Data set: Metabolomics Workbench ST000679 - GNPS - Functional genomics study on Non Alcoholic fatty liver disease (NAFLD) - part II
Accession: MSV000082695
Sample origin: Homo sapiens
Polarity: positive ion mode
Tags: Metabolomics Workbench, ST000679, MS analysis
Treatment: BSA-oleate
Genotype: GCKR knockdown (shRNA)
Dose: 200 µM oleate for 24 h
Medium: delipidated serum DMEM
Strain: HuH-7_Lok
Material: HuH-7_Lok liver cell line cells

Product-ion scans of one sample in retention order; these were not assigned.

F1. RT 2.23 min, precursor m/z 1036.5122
506.3586(13)
531.2739(100)
548.2951(41)
976.5864(6)
1036.5187(87)

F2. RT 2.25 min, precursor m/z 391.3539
59.0622(14)
149.0228(100)
167.0337(15)
279.1584(9)
391.3527(36)

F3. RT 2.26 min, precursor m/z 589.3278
59.0627(11)
311.2567(1)
531.2743(1)
587.4489(1)
589.3282(100)

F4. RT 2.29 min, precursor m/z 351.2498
89.0605(29)
90.0635(8)
133.0843(14)
151.0949(100)
152.0986(47)
310.1732(18)
334.3050(74)

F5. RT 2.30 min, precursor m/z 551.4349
119.0859(7)
120.0890(5)
184.0736(14)
238.1624(5)
295.1925(92)
493.3394(5)
534.2870(51)
551.4320(100)

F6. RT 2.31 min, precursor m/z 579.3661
301.1406(100)
301.2127(19)
579.3665(25)

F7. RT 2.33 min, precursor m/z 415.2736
119.0844(10)
295.1937(100)
355.2209(24)

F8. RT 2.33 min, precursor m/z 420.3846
88.1111(5)
171.1373(22)
313.0063(5)
325.0411(11)
335.1950(4)
360.1876(27)
367.3366(4)
385.3499(100)
403.3133(6)
420.3784(11)

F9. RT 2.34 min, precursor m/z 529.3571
122.0699(19)
126.0335(2)
408.2961(20)
408.3383(2)
409.2536(1)
470.2926(2)
529.3519(100)

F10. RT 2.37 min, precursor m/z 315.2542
59.0651(5)
69.0726(5)
79.0566(9)
86.0995(4)
91.0539(28)
111.1142(9)
117.0712(24)
121.0999(13)
139.1079(38)
142.0880(8)
149.0266(8)
150.0250(13)
151.0332(8)
157.1277(5)
172.1013(11)
185.1182(100)
194.9612(12)
206.0817(9)
232.1429(7)
241.1795(88)
252.2042(10)
256.2539(7)
256.2681(5)
259.1803(43)
280.1874(11)
280.2200(14)
280.2406(7)
297.2856(30)
298.1977(15)
298.2423(6)
298.2849(26)

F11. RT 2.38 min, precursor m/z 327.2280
59.0616(5)
77.0401(3)
88.1166(5)
98.9841(24)
146.1627(3)
149.0955(2)
152.0620(7)
153.0665(8)
168.0522(3)
168.0705(3)
171.0829(1)
174.9906(23)
184.1004(3)
187.0286(3)
207.0889(3)
215.0274(22)
225.1059(3)
226.1373(2)
228.0878(3)
233.0354(11)
243.1364(3)
251.0014(20)
251.0462(9)
256.2765(2)
269.1252(2)
286.1730(8)
291.2726(2)
309.2440(2)
310.1780(2)
310.2190(3)
327.2265(100)

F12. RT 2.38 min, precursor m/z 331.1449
91.0533(5)
92.0593(4)
98.9834(6)
119.0849(3)
147.0810(4)
149.0217(14)
150.0281(9)
205.1034(9)
206.0885(4)
207.1147(3)
220.1236(69)
221.1032(3)
223.1532(7)
225.0672(5)
234.1457(6)
235.1495(71)
236.1170(9)
237.1605(5)
240.0650(3)
250.1262(4)
251.1439(8)
252.9997(3)
281.1013(3)
282.2489(5)
299.1160(4)
313.2780(3)
313.3287(6)
314.1468(17)
331.1468(100)

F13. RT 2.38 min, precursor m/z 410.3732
59.0620(20)
84.0821(3)
132.1391(8)
132.1473(2)
196.1267(4)
296.1733(7)
309.1988(5)
322.3044(18)
322.3182(3)
350.1971(7)
350.2251(13)
351.2236(31)
352.2293(22)
369.2039(2)
369.2175(4)
369.2473(9)
393.2915(2)
393.3503(6)
410.3776(100)

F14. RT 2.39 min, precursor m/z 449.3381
59.0617(32)
307.2418(4)
329.2318(100)
330.2268(8)
367.1989(14)
389.2586(31)
389.2880(15)
389.3004(13)
449.3340(79)

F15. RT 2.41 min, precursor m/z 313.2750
91.0549(83)
149.0233(100)
205.0862(29)
239.0710(10)
281.2518(7)
295.2000(8)
296.1976(4)

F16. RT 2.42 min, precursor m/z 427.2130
59.0605(3)
105.0286(1)
307.2281(3)
311.1656(2)
324.3271(5)
326.1940(1)
326.2040(4)
345.2056(9)
345.2452(1)
367.1186(2)
367.1967(15)
367.2971(2)
367.3079(3)
383.1688(1)
383.1874(3)
409.2979(2)
410.4037(1)
427.2158(100)

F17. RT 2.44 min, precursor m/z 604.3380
321.2098(96)
322.2158(100)
326.2922(4)
386.1619(11)
487.2855(12)
546.3523(27)

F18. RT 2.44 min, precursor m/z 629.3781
133.0866(8)
177.1127(3)
301.1471(4)
305.2338(4)
306.2328(4)
345.2092(4)
346.2183(14)
347.2171(17)
351.0999(3)
351.2268(79)
415.2574(11)
416.2642(11)
547.3475(6)
547.3759(3)
584.3588(3)
612.3370(7)
612.3587(9)
612.4835(24)
629.3868(100)

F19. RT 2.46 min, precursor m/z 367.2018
59.0637(3)
88.1117(48)
89.1155(14)
149.0180(4)
279.1542(4)
301.1352(2)
307.2229(2)
307.2360(9)
307.2493(4)
322.2993(5)
322.3163(5)
326.1971(2)
367.2065(100)

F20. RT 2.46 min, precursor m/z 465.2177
59.0634(13)
197.0729(7)
220.1214(31)
223.1461(14)
235.1478(64)
237.1625(11)
281.1117(5)
299.1154(6)
305.2388(9)
313.1303(13)
321.2090(9)
331.1472(59)
345.2121(100)
361.2079(4)
364.2623(7)
404.2147(12)
405.2119(30)
405.2389(14)
424.3181(6)
447.3107(5)
447.3405(5)
448.1203(9)
465.2193(32)

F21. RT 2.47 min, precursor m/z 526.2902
104.1081(2)
167.9781(2)
184.0741(8)
185.0757(3)
186.0737(2)
321.1996(2)
327.1997(5)
341.3034(5)
465.2369(34)
485.0996(2)
508.3701(8)
509.4006(3)
526.2872(100)

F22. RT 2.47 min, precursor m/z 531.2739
119.0846(33)
122.0710(9)
133.0635(8)
226.9887(2)
235.1488(3)
261.1123(2)
263.1288(6)
307.1176(3)
307.1315(3)
397.2065(7)
410.3008(8)
411.1833(7)
471.1465(3)
471.2973(4)
472.3162(10)
473.3024(2)
496.3585(2)
531.2773(100)

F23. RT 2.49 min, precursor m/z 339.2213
59.0615(5)
321.2102(100)
339.2190(5)

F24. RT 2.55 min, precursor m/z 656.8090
525.1784(6)
527.1832(9)
581.2420(29)
582.2435(9)
583.2470(38)
637.3063(85)
638.3115(4)
639.3114(100)
640.3138(15)
654.3289(15)
656.8067(32)

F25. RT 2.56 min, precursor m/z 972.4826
581.2421(20)
637.3041(100)
638.3115(17)
654.3305(44)
655.3329(5)
972.4801(26)

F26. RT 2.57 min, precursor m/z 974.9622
581.2438(13)
637.3049(100)
638.3080(16)
639.3094(5)
654.3314(21)
659.2872(68)
660.2905(8)
974.9615(56)

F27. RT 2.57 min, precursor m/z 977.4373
659.2870(100)
660.2899(10)
977.4366(81)

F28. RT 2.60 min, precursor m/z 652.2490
184.0733(7)
295.2007(9)
296.2045(6)
321.2030(4)
322.2115(4)
579.2161(11)
592.4832(6)
635.2900(100)
635.3742(8)
637.2995(5)
637.3192(7)
645.3163(5)

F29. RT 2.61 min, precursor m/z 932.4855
581.2409(13)
637.3053(100)
654.3336(54)
932.4838(16)

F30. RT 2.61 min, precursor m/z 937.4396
301.1402(37)
659.2883(100)
937.4425(96)

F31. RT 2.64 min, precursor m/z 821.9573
581.2471(14)
637.3064(76)
654.3312(20)
656.8085(33)
659.2867(100)

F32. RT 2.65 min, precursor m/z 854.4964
581.2443(13)
637.3047(100)
638.3074(5)
654.3323(55)
735.2766(4)

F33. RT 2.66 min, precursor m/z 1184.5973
397.2004(5)
531.2748(100)
548.2998(10)
637.3051(9)
1184.6022(50)

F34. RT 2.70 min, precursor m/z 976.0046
581.2418(15)
582.2476(11)
637.3061(100)
638.3096(87)
639.3099(31)
654.3310(17)
655.3395(17)
656.3392(5)
659.2878(77)
660.2922(68)
661.2927(23)
967.4518(6)

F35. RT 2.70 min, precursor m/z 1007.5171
88.1130(5)
369.2969(29)
370.3008(32)
371.3049(12)
581.2416(11)
637.3085(100)
638.3022(10)
654.3325(26)
659.3126(5)
682.3691(7)
717.2273(6)
724.4044(78)
725.4216(9)
947.5255(13)
1007.5204(43)

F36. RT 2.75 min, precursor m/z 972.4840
581.2407(16)
637.3051(100)
638.3071(11)
654.3308(33)
972.4796(28)

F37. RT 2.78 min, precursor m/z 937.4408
301.1407(38)
659.2874(98)
937.4388(100)

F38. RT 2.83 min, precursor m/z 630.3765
100.1122(8)
119.0828(6)
263.1256(4)
302.1403(2)
347.2309(2)
397.1998(2)
411.1859(3)
504.9787(2)
531.2769(39)
570.3311(3)
613.3174(3)
628.3640(3)
630.3790(100)

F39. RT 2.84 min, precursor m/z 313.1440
91.0555(65)
149.0225(100)
205.0852(33)
239.0704(9)
313.1453(54)

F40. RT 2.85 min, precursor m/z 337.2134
59.0627(100)
337.2113(68)
